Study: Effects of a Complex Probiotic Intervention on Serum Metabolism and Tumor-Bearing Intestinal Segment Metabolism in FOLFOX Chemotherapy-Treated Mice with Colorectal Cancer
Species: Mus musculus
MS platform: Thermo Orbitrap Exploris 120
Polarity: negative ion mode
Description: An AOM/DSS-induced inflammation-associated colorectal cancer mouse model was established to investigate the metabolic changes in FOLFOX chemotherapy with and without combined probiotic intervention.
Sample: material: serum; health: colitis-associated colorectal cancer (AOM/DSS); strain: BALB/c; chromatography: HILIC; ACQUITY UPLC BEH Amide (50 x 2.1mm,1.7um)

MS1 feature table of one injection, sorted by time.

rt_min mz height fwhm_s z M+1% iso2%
1.15 213.003 1.2e5 6 - - -
1.15 329.151 1.2e5 13 - - -
1.15 881.517 1.1e5 13 - - -
1.15 894.493 1.1e5 3 1 68 -
1.15 114.936 1.0e5 3 - - -
1.15 201.016 1.0e5 4 - - -
1.15 226.815 9.4e4 3 - - -
1.15 208.985 9.3e4 6 - - -
1.15 169.833 9.1e4 3 - - -
1.15 277.058 8.9e4 4 - - -
1.15 200.014 8.3e4 3 - - -
1.15 870.550 7.8e4 9 - - -
1.15 212.999 7.4e4 5 - - -
1.15 533.251 7.1e4 3 - - -
1.15 127.897 7.0e4 5 - - -
1.16 369.227 1.7e6 8 1 24 -
1.16 820.560 1.6e6 6 1 53 42
1.16 199.037 7.8e5 5 - - -
1.16 123.902 5.0e5 9 - - -
1.16 227.043 4.3e5 12 - - -
1.16 818.539 3.6e5 6 - - -
1.16 403.188 3.2e5 6 - - -
1.16 796.541 3.1e5 5 1 38 -
1.16 226.996 3.0e5 13 - - -
1.16 397.177 2.9e5 9 1 35 -
1.16 846.564 2.3e5 5 - - -
1.16 768.528 2.1e5 7 1 47 -
1.16 135.894 2.0e5 10 - - -
1.16 166.860 1.9e5 3 - - -
1.16 168.857 1.9e5 4 - - -
1.16 150.886 1.7e5 3 - - -
1.16 233.024 1.5e5 12 - - -
1.16 850.645 1.5e5 3 - - -
1.16 868.461 1.5e5 3 - - -
1.16 182.003 1.4e5 30 - - -
1.16 213.030 1.4e5 3 - - -
1.16 182.834 1.3e5 3 - - -
1.16 316.722 1.3e5 3 - - -
1.16 302.745 1.2e5 3 - - -
1.16 182.949 1.1e5 3 - - -
1.16 898.541 1.1e5 9 1 87 -
1.16 398.103 1.1e5 5 - - -
1.16 171.888 1.0e5 4 - - -
1.16 405.185 1.0e5 5 - - -
1.16 373.053 9.5e4 4 - - -
1.16 132.900 9.5e4 3 - - -
1.16 186.113 8.9e4 5 - - -
1.16 231.008 8.3e4 4 - - -
1.16 192.022 7.5e4 10 - - -
1.16 337.118 7.3e4 9 - - -
1.16 88.059 7.2e4 3 - - -
1.16 227.091 7.0e4 4 - - -
1.17 110.899 1.7e6 6 - - -
1.17 320.064 1.5e6 5 1 12 31
1.17 134.894 1.5e6 13 - - -
1.17 413.245 1.0e6 9 1 30 30
1.17 405.203 7.3e5 12 1 23 32
1.17 427.261 7.1e5 5 1 28 31
1.17 231.027 5.2e5 13 - - -
1.17 222.026 4.8e5 7 - - -
1.17 816.529 4.8e5 6 1 58 -
1.17 212.032 2.8e5 11 - - -
1.17 307.083 2.6e5 4 - - -
1.17 840.529 2.6e5 5 1 55 51
1.17 146.866 2.4e5 9 - - -
1.17 144.869 2.4e5 9 - - -
1.17 164.839 1.7e5 11 - - -
1.17 170.022 1.4e5 34 - - -
1.17 182.929 1.4e5 4 - - -
1.17 162.842 1.2e5 9 - - -
1.17 229.040 1.2e5 9 - - -
1.17 868.557 1.1e5 4 - - -
1.17 167.834 1.1e5 4 - - -
1.17 193.038 1.1e5 12 - - -
1.17 737.534 1.0e5 4 - - -
1.17 508.340 1.0e5 5 - - -
1.17 228.993 1.0e5 7 - - -
1.17 214.029 9.0e4 4 - - -
1.17 166.835 8.8e4 3 - - -
1.17 532.285 8.2e4 4 - - -
1.17 867.611 8.0e4 3 - - -
1.17 552.308 7.6e4 8 - - -
1.17 305.008 7.0e4 4 - - -
1.18 257.077 3.7e5 6 - - -
1.18 112.896 2.9e5 5 - - -
1.18 253.018 2.9e5 3 - - -
1.18 194.905 1.1e5 3 - - -
1.18 217.029 9.9e4 8 - - -
1.19 281.015 1.6e5 7 - - -
1.19 158.938 7.2e4 3 - - -
1.23 803.999 1.9e5 30 - - -
1.23 551.326 1.4e5 19 - - -
1.23 248.979 1.4e5 18 - - -
1.23 846.015 1.2e5 5 - - -
1.23 845.350 7.4e4 3 - - -
1.24 195.975 7.2e5 31 - - -
1.24 695.330 5.8e5 30 - - -
1.24 308.073 4.5e5 6 - - -
1.24 245.077 3.8e5 6 - - -
1.24 835.341 3.7e5 25 - - -
1.24 498.324 3.1e5 10 - - -
1.24 841.332 2.1e5 29 - - -
1.24 834.676 2.1e5 31 - - -
1.24 330.480 1.8e5 11 - - -
1.24 354.984 1.8e5 12 - - -
1.24 500.986 1.8e5 9 - - -
1.24 515.326 1.7e5 6 - - -
1.24 623.994 1.6e5 15 - - -
1.24 303.978 1.5e5 19 - - -
1.24 660.660 1.5e5 31 - - -
1.24 97.965 1.4e5 10 - - -
1.24 198.954 1.3e5 9 - - -
1.24 1078.762 1.3e5 4 - - -
1.24 606.992 1.3e5 24 - - -
1.24 460.991 1.2e5 11 - - -
1.24 840.329 1.2e5 19 - - -
1.24 1034.677 1.0e5 15 - - -
1.25 142.972 1.0e6 31 - - -
1.25 140.975 9.9e5 31 - - -
1.25 193.978 5.8e5 31 - - -
1.25 980.676 5.5e5 30 1 31 -
1.25 693.999 5.3e5 19 1 22 -
1.25 783.003 5.1e5 29 - - -
1.25 693.334 4.8e5 25 1 27 -
1.25 872.675 3.9e5 30 1 31 -
1.25 874.004 3.9e5 31 - - -
1.25 498.989 3.7e5 19 - - -
1.25 837.669 2.5e5 8 - - -
1.25 659.330 2.4e5 15 - - -
1.25 800.671 2.3e5 20 - - -
1.25 552.658 2.1e5 23 - - -
1.25 943.344 2.1e5 29 - - -
1.25 301.981 2.1e5 17 - - -
1.25 496.992 1.9e5 19 - - -
1.25 355.983 1.9e5 23 - - -
1.25 605.661 1.9e5 11 - - -
1.25 604.995 1.9e5 11 - - -
1.25 767.998 1.9e5 12 - - -
1.25 1031.016 1.8e5 30 - - -
1.25 553.323 1.8e5 15 - - -
1.25 623.328 1.8e5 27 - - -
1.25 642.993 1.7e5 23 - - -
1.25 356.981 1.7e5 31 - - -
1.25 839.663 1.7e5 11 - - -
1.25 678.994 1.6e5 19 - - -
1.25 587.993 1.5e5 11 - - -
1.25 639.665 1.4e5 10 - - -
1.25 246.980 1.4e5 50 - - -
1.25 799.339 1.4e5 20 - - -
1.25 208.934 1.3e5 7 - - -
1.25 383.483 1.2e5 7 - - -
1.25 1056.995 1.2e5 4 - - -
1.25 929.669 1.2e5 5 - - -
1.25 622.663 1.2e5 22 - - -
1.25 426.987 1.2e5 13 - - -
1.25 624.660 1.2e5 18 - - -
1.25 818.339 1.2e5 15 - - -
1.25 1026.019 1.2e5 4 - - -
1.25 915.511 1.2e5 5 - - -
1.25 948.248 1.1e5 15 - - -
1.25 1060.027 1.1e5 7 - - -
1.25 983.002 1.0e5 14 - - -
1.25 408.986 9.9e4 5 - - -
1.25 621.997 9.9e4 5 - - -
1.26 838.003 1.4e6 31 - - -
1.26 148.028 4.4e5 5 - - -
1.26 144.969 3.8e5 31 - - -
1.26 801.337 2.9e5 11 - - -
1.26 925.676 2.4e5 29 - - -
1.26 1013.348 2.4e5 29 - - -
1.26 659.996 2.1e5 10 - - -
1.26 551.992 2.0e5 8 - - -
1.26 677.663 1.9e5 24 - - -
1.26 326.087 1.8e5 5 - - -
1.26 150.025 1.8e5 4 - - -
1.26 640.331 1.7e5 23 - - -
1.26 764.670 1.3e5 20 - - -
1.26 781.006 1.3e5 13 - - -
1.26 949.000 1.3e5 15 - - -
1.26 136.863 1.1e5 17 - - -
1.26 550.660 1.1e5 15 - - -
1.26 407.987 1.1e5 15 - - -
1.26 1062.025 1.0e5 9 - - -
1.26 846.680 9.6e4 5 - - -
1.26 870.009 9.2e4 6 - - -
1.26 112.051 8.7e4 3 - - -
1.26 1184.523 7.8e4 4 - - -
1.27 694.665 6.0e5 30 - - -
1.27 1014.013 4.5e5 30 - - -
1.27 875.335 2.6e5 30 - - -
1.27 834.009 2.4e5 29 - - -
1.27 916.509 2.3e5 29 - - -
1.27 1031.681 2.3e5 29 - - -
1.27 928.339 2.2e5 24 - - -
1.27 676.997 2.1e5 31 - - -
1.27 977.347 2.1e5 17 - - -
1.27 782.337 2.0e5 31 - - -
1.27 328.483 1.9e5 17 - - -
1.27 517.988 1.8e5 23 - - -
1.27 676.332 1.5e5 29 - - -
1.27 657.998 1.4e5 31 - - -
1.27 461.989 1.4e5 8 - - -
1.27 604.330 1.3e5 13 - - -
1.27 675.000 1.1e5 5 - - -
1.27 586.662 1.1e5 5 - - -
1.27 489.489 1.1e5 11 - - -
1.27 657.333 1.1e5 5 - - -
1.27 250.975 1.1e5 13 - - -
1.27 1156.019 9.2e4 7 - - -
1.28 981.342 4.8e5 31 - - -
1.28 1053.010 3.7e5 31 - - -
1.28 783.669 3.1e5 24 - - -
1.28 872.007 3.1e5 31 - - -
1.28 784.335 3.0e5 26 - - -
1.28 802.002 2.9e5 30 - - -
1.28 499.655 2.7e5 11 - - -
1.28 692.668 2.4e5 19 - - -
1.28 125.946 2.2e5 31 - - -
1.28 123.949 2.2e5 30 - - -
1.28 462.988 2.1e5 19 - - -
1.28 1053.675 1.9e5 26 - - -
1.28 766.667 1.9e5 10 - - -
1.28 516.657 1.8e5 16 - - -
1.28 409.985 1.7e5 26 - - -
1.28 819.004 1.6e5 18 - - -
1.28 804.666 1.4e5 7 - - -
1.28 588.659 1.4e5 12 - - -
1.28 553.989 1.3e5 13 - - -
1.28 661.327 1.1e5 4 - - -
1.28 948.743 8.9e4 5 - - -
1.29 836.673 7.9e5 26 - - -
1.29 840.000 6.1e5 31 - - -
1.29 329.481 2.6e5 17 - - -
1.29 515.991 2.5e5 21 - - -
1.29 497.658 2.5e5 17 - - -
1.29 640.996 2.1e5 30 - - -
1.29 1049.017 2.1e5 25 - - -
1.29 766.001 2.0e5 7 - - -
1.29 658.664 1.8e5 19 - - -
1.29 786.331 1.8e5 30 - - -
1.29 587.328 1.7e5 13 - - -
1.29 678.328 1.6e5 29 - - -
1.29 767.332 1.5e5 31 - - -
1.29 464.985 1.5e5 26 - - -
1.29 463.986 1.4e5 14 - - -
1.29 781.672 1.4e5 21 - - -
1.29 692.002 1.4e5 20 - - -
1.29 1019.006 1.3e5 14 - - -
1.29 941.014 1.3e5 28 - - -
1.29 427.652 1.2e5 9 - - -
1.29 331.478 1.1e5 7 - - -
1.29 963.010 9.4e4 9 - - -
1.29 764.005 8.8e4 8 - - -
1.29 1161.014 7.6e4 5 - - -
1.30 837.004 5.5e5 30 3 139 -
1.30 641.662 2.0e5 16 - - -
1.30 157.027 1.7e5 5 - - -
1.30 1049.682 1.3e5 15 - - -
1.30 947.337 1.2e5 11 - - -
1.30 979.011 1.2e5 23 - - -
1.30 924.344 1.2e5 8 - - -
1.30 1091.764 1.2e5 7 - - -
1.30 125.900 7.8e4 4 - - -
1.31 293.054 2.0e5 5 - - -
1.31 292.069 2.0e5 6 - - -
1.31 819.669 1.5e5 23 - - -
1.31 1050.348 1.4e5 29 - - -
1.31 1009.762 1.4e5 18 - - -
1.31 1169.771 1.4e5 11 - - -
1.32 943.759 2.4e5 30 - - -
1.32 607.657 1.1e5 10 - - -
1.34 1034.344 3.3e5 29 - - -
1.34 926.342 2.3e5 31 - - -
1.34 785.999 1.5e5 29 - - -
1.34 1047.351 1.0e5 4 - - -
1.35 1172.766 2.3e5 27 - - -
1.35 1170.770 2.1e5 29 - - -
1.35 1157.519 1.7e5 26 - - -
1.35 1156.520 1.2e5 11 - - -
1.35 1026.013 9.4e4 4 - - -
1.35 1173.016 8.8e4 4 - - -
1.36 189.066 1.5e5 3 - - -
1.36 1106.514 1.4e5 17 - - -
1.36 1102.518 1.1e5 3 - - -
1.36 929.671 8.2e4 4 - - -
1.37 948.003 3.3e5 30 - - -
1.37 1012.683 1.8e5 29 - - -
1.37 782.004 1.2e5 11 - - -
1.37 910.004 1.0e5 7 - - -
1.37 182.949 9.6e4 9 - - -
1.38 892.505 1.1e5 10 - - -
1.40 231.045 4.1e5 9 - - -
1.40 1012.014 1.9e5 30 - - -
1.40 125.994 1.4e5 22 - - -
1.40 1009.267 1.3e5 23 - - -
1.40 1133.012 1.2e5 3 - - -
1.40 1018.338 1.1e5 15 - - -
1.41 902.760 1.5e5 23 - - -
1.41 1184.022 1.4e5 4 - - -
1.41 920.503 1.3e5 15 - - -
1.41 984.669 1.1e5 4 - - -
1.41 1066.012 9.8e4 5 - - -
1.41 889.008 9.4e4 12 - - -
1.41 230.051 9.3e4 7 - - -
1.42 1015.346 4.8e5 30 - - -
1.42 930.260 3.1e5 28 - - -
1.42 782.504 1.5e5 25 - - -
1.42 838.253 1.4e5 11 - - -
1.42 1131.017 1.3e5 19 - - -
1.42 982.337 1.2e5 17 - - -
1.42 1118.765 1.2e5 7 - - -
1.42 1075.518 1.0e5 9 - - -
1.42 1187.018 1.0e5 11 - - -
1.42 971.509 9.5e4 5 - - -
1.44 1050.681 5.3e5 31 - - -
1.44 1033.014 3.3e5 29 - - -
1.44 918.506 2.9e5 29 - - -
1.44 944.757 2.9e5 29 - - -
1.44 948.502 1.5e5 28 - - -
1.44 1094.013 1.3e5 10 - - -
1.44 1049.515 1.1e5 9 - - -
1.44 1089.767 1.0e5 5 2 98 -
1.44 836.257 9.7e4 8 - - -
1.44 1032.014 9.2e4 7 - - -
1.45 87.972 4.9e5 31 - - -
1.45 163.039 2.0e5 15 - - -
1.45 731.498 1.9e5 28 - - -
1.45 729.501 1.8e5 29 - - -
1.45 1053.509 1.7e5 14 1 58 -
1.45 1146.765 1.6e5 16 - - -
1.45 906.254 1.4e5 25 - - -
1.45 1054.339 1.4e5 20 - - -
1.45 1066.761 1.4e5 24 - - -
1.45 1030.350 1.1e5 9 - - -
1.45 313.237 1.0e5 3 - - -
1.45 771.750 9.0e4 5 - - -
1.45 909.339 8.5e4 5 - - -
1.46 1064.763 1.7e5 27 - - -
1.46 728.502 8.2e4 3 - - -
1.47 229.047 1.2e6 10 - - -
1.47 1105.516 2.2e5 25 - - -
1.47 1103.518 2.1e5 24 - - -
1.47 196.028 8.5e4 4 - - -
1.47 208.934 7.6e4 7 - - -
1.48 838.503 4.2e5 29 - - -
1.48 982.007 3.7e5 30 - - -
1.48 945.755 3.5e5 29 1 59 -
1.48 1144.268 1.9e5 25 - - -
1.48 1185.019 1.7e5 25 2 91 -
1.48 836.749 1.1e5 9 2 117 -
1.48 732.996 8.7e4 11 - - -
1.49 835.008 2.5e5 31 2 91 -
1.49 1048.018 2.5e5 30 - - -
1.49 1035.676 2.4e5 29 - - -
1.49 929.261 1.5e5 29 2 157 -
1.49 809.535 1.3e5 8 - - -
1.49 730.666 1.3e5 25 - - -
1.49 873.663 9.4e4 7 - - -
1.50 1049.349 4.3e5 30 - - -
1.50 1011.759 2.9e5 25 - - -
1.50 1079.512 2.4e5 21 - - -
1.50 287.089 2.3e5 8 - - -
1.50 1107.012 2.2e5 29 - - -
1.50 915.513 1.8e5 18 - - -
1.50 892.504 1.3e5 6 - - -
1.50 1078.262 1.2e5 7 - - -
1.50 877.754 1.1e5 4 - - -
1.50 1024.512 9.9e4 5 - - -
1.50 117.055 8.6e4 8 - - -
1.50 588.659 8.6e4 4 - - -
1.51 839.581 1.2e6 12 1 58 -
1.51 1014.681 4.3e5 30 - - -
1.51 1048.684 3.1e5 27 - - -
1.51 1078.014 3.0e5 29 - - -
1.51 1032.347 2.9e5 30 - - -
1.51 126.987 2.7e5 21 - - -
1.51 945.341 2.6e5 19 - - -
1.51 1172.268 2.5e5 20 - - -
1.51 1184.520 2.0e5 18 - - -
1.51 903.258 1.8e5 21 - - -
1.51 1170.270 1.8e5 27 - - -
1.51 1065.263 1.7e5 27 - - -
1.51 1081.010 1.7e5 27 - - -
1.51 765.335 1.7e5 15 - - -
1.51 867.610 1.7e5 12 - - -
1.51 1158.517 1.6e5 26 1 94 -
1.51 983.006 1.4e5 5 3 164 -
1.51 1131.516 1.4e5 17 - - -
1.51 1157.020 1.3e5 20 - - -
1.51 865.595 1.1e5 6 - - -
1.51 1018.341 1.1e5 11 - - -
1.52 158.033 1.3e6 5 - - -
1.52 140.010 1.0e6 5 - - -
1.52 978.679 4.2e5 29 1 39 -
1.52 918.007 3.3e5 28 1 71 -
1.52 1035.011 2.7e5 31 - - -
1.52 904.756 2.7e5 29 2 85 -
1.52 803.333 2.1e5 31 - - -
1.52 942.760 1.5e5 29 - - -
1.52 976.682 1.4e5 29 - - -
